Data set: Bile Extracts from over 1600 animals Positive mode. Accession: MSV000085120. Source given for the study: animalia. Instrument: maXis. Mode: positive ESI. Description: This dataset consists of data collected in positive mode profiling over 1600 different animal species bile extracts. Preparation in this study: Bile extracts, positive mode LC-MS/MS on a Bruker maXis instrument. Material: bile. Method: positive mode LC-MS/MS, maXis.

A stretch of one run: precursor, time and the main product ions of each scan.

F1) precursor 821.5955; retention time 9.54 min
strong (>30%): 146.985 184.076 808.587
medium (5-30%): 625.515 749.478 749.502 763.530 775.530 776.541 809.585

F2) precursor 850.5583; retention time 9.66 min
strong (>30%): 146.983 599.501 723.489 724.508 782.570 783.571
medium (5-30%): 577.494 577.521 578.526 724.467

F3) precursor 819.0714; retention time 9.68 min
strong (>30%): 146.984 184.075 633.490 757.473 808.582 816.554 817.563
medium (5-30%): 185.074 749.508 758.486

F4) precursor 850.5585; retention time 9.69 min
strong (>30%): 146.983 577.516 599.503 723.491 724.503 782.569 783.577
medium (5-30%): 184.076 600.505 784.489

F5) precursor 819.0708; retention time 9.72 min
strong (>30%): 146.984 184.076 633.483 757.483 808.587 809.593 816.551 817.558
medium (5-30%): 749.516 758.485

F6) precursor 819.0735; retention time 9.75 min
strong (>30%): 146.984 184.073 633.484 757.486 808.589 809.593 816.552 817.553
medium (5-30%): 634.491 775.532

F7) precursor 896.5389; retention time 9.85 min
strong (>30%): 146.983 645.488 646.492 769.484 770.481 828.547
medium (5-30%): 623.505 647.504 829.547 830.558

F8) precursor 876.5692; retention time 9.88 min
strong (>30%): 146.983 625.517 749.513 808.582 809.582
medium (5-30%): 603.533 626.522 750.518 751.513 810.593

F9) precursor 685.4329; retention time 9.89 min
strong (>30%): 685.430
medium (5-30%): 617.497
weak (<5%): 287.315

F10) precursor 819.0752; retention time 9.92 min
strong (>30%): 146.984 184.076 757.476 808.587 816.548
medium (5-30%): 633.478 645.490 769.478 809.583 817.552

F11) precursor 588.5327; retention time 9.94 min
strong (>30%): 588.530
medium (5-30%): 588.441

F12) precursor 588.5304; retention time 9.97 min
strong (>30%): 588.528

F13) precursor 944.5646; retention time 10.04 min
strong (>30%): 146.983 625.517 749.515 808.588 809.582
medium (5-30%): 603.540 626.523 750.494 750.529 810.592

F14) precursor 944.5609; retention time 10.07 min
strong (>30%): 146.982 625.496 749.505 750.520 808.580 809.592
medium (5-30%): 625.440 626.522 809.525 810.589

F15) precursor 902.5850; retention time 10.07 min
strong (>30%): 146.981 651.528 775.524 834.597 835.604
medium (5-30%): 630.552 652.538 776.534 834.483 836.596

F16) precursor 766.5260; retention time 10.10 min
strong (>30%): 184.074
medium (5-30%): 146.983 164.011 185.075 186.077 583.465 625.519 626.518 766.522
weak (<5%): 707.466

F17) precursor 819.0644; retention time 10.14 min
strong (>30%): 146.984 184.072 808.580 816.545
medium (5-30%): 625.515 633.489 757.475 769.483 809.593 817.548

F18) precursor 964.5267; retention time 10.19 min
strong (>30%): 146.985 645.484 769.484 828.551 829.558
medium (5-30%): 645.431 646.487 770.409 770.496 808.593

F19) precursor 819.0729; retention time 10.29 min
strong (>30%): 146.983 184.074 757.472 808.575 816.552
medium (5-30%): 633.480 645.489 758.483 769.481 817.549

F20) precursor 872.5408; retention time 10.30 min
strong (>30%): 146.982 621.488 625.517 745.479 749.513 804.551 808.575
medium (5-30%): 603.539 805.547 806.557

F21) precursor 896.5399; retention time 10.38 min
strong (>30%): 146.985 645.485 646.486 769.472 770.492 828.557 829.542
medium (5-30%): 623.465 645.399 770.450

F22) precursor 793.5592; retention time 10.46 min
strong (>30%): 184.074
medium (5-30%): 146.983 185.075 591.523 613.515 737.511 738.512 782.569
weak (<5%): 614.520 745.479

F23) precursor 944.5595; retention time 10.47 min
strong (>30%): 146.984 621.484 622.496 625.521 749.505 804.548 805.573 808.586 809.598
medium (5-30%): 805.545

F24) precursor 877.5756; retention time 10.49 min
strong (>30%): 146.982 625.514 749.508 808.581 809.589
medium (5-30%): 603.527 626.522 750.511 805.555 810.591

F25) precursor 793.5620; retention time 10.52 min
strong (>30%): 184.074
medium (5-30%): 146.984 185.077 613.515 621.486 737.505 738.511 745.476 782.571 783.583

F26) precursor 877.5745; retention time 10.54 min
strong (>30%): 146.984 603.544 625.516 749.510 808.582 809.590
medium (5-30%): 622.488 626.524 750.505 805.560

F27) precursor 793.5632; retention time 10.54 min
strong (>30%): 184.075
medium (5-30%): 146.984 185.078 591.537 613.522 737.509 738.517 745.487 782.572 783.568

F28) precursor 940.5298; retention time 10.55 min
strong (>30%): 146.985 621.488 745.482 804.553 805.555 808.596
medium (5-30%): 622.491 625.521 746.484 749.516

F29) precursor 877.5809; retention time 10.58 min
strong (>30%): 146.984 625.517 749.510 750.508 808.585 809.589
medium (5-30%): 603.527 622.488 626.521 746.479

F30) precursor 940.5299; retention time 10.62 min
strong (>30%): 146.983 621.472 622.483 745.472 746.482 804.540 804.564 805.559 808.574
medium (5-30%): 625.512

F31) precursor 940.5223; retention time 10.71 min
strong (>30%): 146.982 621.482 745.477 746.492 804.552 805.556 808.583
medium (5-30%): 622.485 625.516 806.559

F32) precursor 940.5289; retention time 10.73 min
strong (>30%): 146.985 621.481 622.487 745.482 804.549 805.557 808.583
medium (5-30%): 625.517 746.489 806.536

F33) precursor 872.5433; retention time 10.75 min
strong (>30%): 146.983 621.489 622.489 745.479 746.490 804.554 805.559 808.584
medium (5-30%): 599.510 625.513

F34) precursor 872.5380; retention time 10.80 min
strong (>30%): 146.983 621.483 622.488 745.478 804.549 805.555 808.580
medium (5-30%): 599.494 746.481 749.511

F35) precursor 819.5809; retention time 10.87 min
strong (>30%): 146.984 184.073 804.554
medium (5-30%): 621.468 625.516 651.515 745.477 746.484 775.536 808.583

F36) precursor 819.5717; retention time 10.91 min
strong (>30%): 146.983 184.074 745.478 804.549 808.576
medium (5-30%): 621.490 651.520 763.523 775.511 805.547

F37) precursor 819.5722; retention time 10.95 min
strong (>30%): 146.982 184.074
medium (5-30%): 621.481 625.507 634.482 639.545 651.525 652.540 745.478 804.544

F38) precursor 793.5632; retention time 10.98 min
strong (>30%): 184.074
medium (5-30%): 146.983 185.077 613.514 621.489 737.511 738.509 745.481 782.567 783.577

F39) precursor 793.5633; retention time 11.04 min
strong (>30%): 146.983 184.074 737.511
medium (5-30%): 591.534 613.515 621.481 738.516 745.472 782.567 783.569

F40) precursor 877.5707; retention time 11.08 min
strong (>30%): 146.981 625.515 749.513 808.585 809.585
medium (5-30%): 603.537 622.485 750.509 805.558 806.558

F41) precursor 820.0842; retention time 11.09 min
strong (>30%): 146.983 184.072 621.487 651.526 745.482 804.550 805.533 808.580 809.589 816.542

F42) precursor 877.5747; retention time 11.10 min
strong (>30%): 146.984 625.519 749.520 808.578 809.589
medium (5-30%): 622.482 623.488 626.522 750.527 805.549

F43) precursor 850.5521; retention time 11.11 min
strong (>30%): 146.984 184.073 599.508 723.494 782.573 783.579
medium (5-30%): 577.506 599.469 725.498 784.582

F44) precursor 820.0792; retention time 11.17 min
strong (>30%): 146.984 184.074 745.477 804.547 805.555 808.585
medium (5-30%): 621.499 746.468 763.539 809.587

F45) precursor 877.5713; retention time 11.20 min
strong (>30%): 146.982 625.513 749.507 808.580 809.574
medium (5-30%): 622.491 626.518 746.489 750.513 805.547

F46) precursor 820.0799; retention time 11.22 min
strong (>30%): 146.982 184.074 621.479 804.552 808.588 809.591
medium (5-30%): 647.495 763.521 775.526 805.558

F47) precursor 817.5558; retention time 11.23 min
strong (>30%): 184.074
medium (5-30%): 146.983 185.075 621.476 745.491 771.490 804.554 805.547 808.582 813.621

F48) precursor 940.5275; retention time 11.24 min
strong (>30%): 146.982 621.484 622.482 745.483 804.552 805.548 808.581
medium (5-30%): 746.473 749.514 806.562

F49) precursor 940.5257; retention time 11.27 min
strong (>30%): 146.981 621.483 745.480 746.477 804.550 805.552 808.578
medium (5-30%): 622.487 749.500 806.563

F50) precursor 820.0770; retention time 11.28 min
strong (>30%): 146.985 184.074 621.490 647.503 745.486 775.532 804.554 805.557 808.589
medium (5-30%): 651.523

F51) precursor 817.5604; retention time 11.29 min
strong (>30%): 184.074
medium (5-30%): 146.984 185.078 621.485 745.479 771.494 804.541 805.556 808.581 814.627

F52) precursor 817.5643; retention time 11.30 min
strong (>30%): 184.073
medium (5-30%): 146.983 185.079 621.490 745.480 771.495 804.556 805.561 808.577 813.609

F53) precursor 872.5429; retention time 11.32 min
strong (>30%): 146.984 621.487 622.488 745.481 804.556 805.561 808.584
medium (5-30%): 599.500 625.521 746.478

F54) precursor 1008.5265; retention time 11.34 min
strong (>30%): 804.557 805.564 808.583
medium (5-30%): 146.982 621.489 622.496 625.519 745.467 746.499 749.524

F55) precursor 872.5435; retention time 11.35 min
strong (>30%): 146.984 621.487 622.493 745.481 746.488 804.556 805.560
medium (5-30%): 599.509 625.520 808.587

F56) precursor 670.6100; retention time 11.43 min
strong (>30%): 670.611
weak (<5%): 311.302

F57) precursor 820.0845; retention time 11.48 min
strong (>30%): 146.985 184.072 621.498 639.527 647.504 745.492 771.501 804.553 805.545 808.594

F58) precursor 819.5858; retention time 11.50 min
strong (>30%): 146.984 184.077 621.494 647.509 745.494 771.497 804.555 805.564 808.592 817.560

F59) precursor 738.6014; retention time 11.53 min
strong (>30%): 670.611 671.620
medium (5-30%): 146.986 164.007 184.081 313.280 670.521 672.624
weak (<5%): 185.075 597.489

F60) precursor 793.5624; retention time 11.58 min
strong (>30%): 146.983 184.074 613.517 737.508
medium (5-30%): 591.539 614.520 738.516 745.478 782.572 783.575

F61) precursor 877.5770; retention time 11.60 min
strong (>30%): 146.984 625.518 749.512 808.590 809.589
medium (5-30%): 603.531 622.483 626.519 750.519 805.552

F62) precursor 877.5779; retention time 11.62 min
strong (>30%): 146.983 625.516 749.508 750.514 808.587 809.589
medium (5-30%): 603.534 622.495 626.523 805.569

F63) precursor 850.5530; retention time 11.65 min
strong (>30%): 146.985 599.495 723.508 782.567 783.576
medium (5-30%): 577.527 601.518 671.503 724.504 725.489

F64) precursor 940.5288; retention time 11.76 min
strong (>30%): 146.982 621.488 745.469 804.552 805.558 808.577
medium (5-30%): 622.495 625.514 746.486 749.512

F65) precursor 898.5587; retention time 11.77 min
strong (>30%): 146.982 647.501 648.506 651.526 771.507 772.502 775.528 830.564 831.569 834.595

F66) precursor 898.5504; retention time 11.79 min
strong (>30%): 146.983 647.498 648.507 771.498 772.512 830.562 831.568 834.602
medium (5-30%): 651.528 832.571

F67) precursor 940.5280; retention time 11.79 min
strong (>30%): 146.983 621.483 745.467 746.493 804.549 805.549
medium (5-30%): 622.484 749.518 806.565 808.597

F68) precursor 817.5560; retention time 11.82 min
strong (>30%): 184.074
medium (5-30%): 146.984 185.076 621.481 647.499 745.485 771.486 804.545 805.551 808.587

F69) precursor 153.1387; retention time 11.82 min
strong (>30%): 153.141
medium (5-30%): 111.092 119.074 125.107
weak (<5%): 95.060 96.072 97.063

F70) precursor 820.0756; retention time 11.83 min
strong (>30%): 146.983 184.073 621.478 647.495 745.474 771.487 804.555 805.562 808.586 809.572

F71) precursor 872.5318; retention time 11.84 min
strong (>30%): 146.982 621.480 745.472 804.546 805.554
medium (5-30%): 622.487 625.511 746.480 749.502 808.580

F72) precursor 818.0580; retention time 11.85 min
strong (>30%): 184.071
medium (5-30%): 146.982 185.078 621.484 647.487 745.465 771.489 804.550 805.546 808.573

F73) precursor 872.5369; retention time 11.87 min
strong (>30%): 146.983 621.483 622.485 745.478 804.551 805.560
medium (5-30%): 625.517 746.482 749.506 808.583

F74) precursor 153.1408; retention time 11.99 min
strong (>30%): 153.141
medium (5-30%): 96.074 96.088 125.101
weak (<5%): 99.095 137.106

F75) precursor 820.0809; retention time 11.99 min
strong (>30%): 146.984 184.076 804.556 808.587
medium (5-30%): 647.493 745.480 754.543 771.495 805.531 805.557

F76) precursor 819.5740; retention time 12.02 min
strong (>30%): 146.982 184.073 754.542 771.496 804.543 808.587
medium (5-30%): 621.480 647.488 745.474 805.558

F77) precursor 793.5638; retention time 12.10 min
strong (>30%): 146.983 184.074 613.512 737.511
medium (5-30%): 591.534 614.524 621.488 738.510 782.573 783.579

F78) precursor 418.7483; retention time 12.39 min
strong (>30%): 125.002 163.016 184.074 335.165 359.161 360.168
medium (5-30%): 181.028 186.995 339.221 355.197

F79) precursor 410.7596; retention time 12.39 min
strong (>30%): 337.202 343.193 361.199
medium (5-30%): 163.016 181.027 184.072 338.198 339.215 344.199 355.204

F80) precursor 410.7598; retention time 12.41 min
strong (>30%): 163.017 337.202 343.193 361.205
medium (5-30%): 125.002 184.073 338.203 344.195 355.212 362.212

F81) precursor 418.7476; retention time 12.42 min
strong (>30%): 163.015 181.024 184.072 333.149 335.165 359.165
medium (5-30%): 125.002 339.221 357.173 360.173

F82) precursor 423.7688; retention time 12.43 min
strong (>30%): 163.016 184.074 335.163 339.221 343.193 345.212 361.206 363.221 369.208
medium (5-30%): 336.170

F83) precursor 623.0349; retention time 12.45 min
strong (>30%): 477.988 540.008 558.019 623.034
medium (5-30%): 393.969 413.971 415.977 455.988 475.996 541.011

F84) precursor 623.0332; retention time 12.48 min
strong (>30%): 477.985 540.002 558.015 623.039
medium (5-30%): 393.965 413.974 415.969 455.986 475.988 541.008

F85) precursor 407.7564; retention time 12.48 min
strong (>30%): 163.015 184.075 335.168 339.222 343.195 355.191 361.205
medium (5-30%): 329.201 353.173 357.233

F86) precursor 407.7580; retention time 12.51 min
strong (>30%): 163.015 184.078 339.222 343.197 355.189 361.203
medium (5-30%): 125.004 327.158 335.157 353.163

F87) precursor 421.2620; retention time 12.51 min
strong (>30%): 163.018 184.074 333.150 335.166 336.170 343.193 353.175 359.163 419.254
medium (5-30%): 339.222

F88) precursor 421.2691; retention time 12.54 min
strong (>30%): 125.000 163.016 184.075 335.164 336.162 339.220 343.195 353.176 355.195 359.160

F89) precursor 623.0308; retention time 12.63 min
strong (>30%): 477.987 540.005 558.015 623.032
medium (5-30%): 351.960 393.971 413.978 415.973 455.987 475.993

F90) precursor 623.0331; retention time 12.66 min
strong (>30%): 477.987 540.009 558.019 623.030
medium (5-30%): 393.971 413.975 415.971 455.989 475.993 541.006

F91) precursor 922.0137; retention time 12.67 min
strong (>30%): 922.019
medium (5-30%): 301.098 301.141 622.021 644.003 709.912
weak (<5%): 583.674 682.653

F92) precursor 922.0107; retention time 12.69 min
strong (>30%): 922.015
medium (5-30%): 175.041 301.137 622.019 643.987 789.875
weak (<5%): 514.822

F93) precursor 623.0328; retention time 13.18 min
strong (>30%): 477.990 540.006 623.032
medium (5-30%): 331.953 393.970 413.973 415.973 455.987 475.994 558.016

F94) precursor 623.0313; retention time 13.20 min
strong (>30%): 477.990 540.006 558.019 623.032
medium (5-30%): 331.954 393.969 415.972 455.986 475.994 541.009

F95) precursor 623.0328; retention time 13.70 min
strong (>30%): 477.990 540.005 558.019 623.032
medium (5-30%): 331.956 393.972 413.972 415.972 455.987 475.992

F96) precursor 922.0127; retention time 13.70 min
strong (>30%): 922.010
weak (<5%): 301.116 565.971

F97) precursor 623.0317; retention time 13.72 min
strong (>30%): 477.990 540.006 558.015 623.032
medium (5-30%): 393.969 413.975 415.973 455.987 475.993 541.005

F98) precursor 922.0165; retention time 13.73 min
strong (>30%): 922.018
medium (5-30%): 301.145
weak (<5%): 154.068 439.188 464.770 514.745 516.803 546.944 644.010 677.744
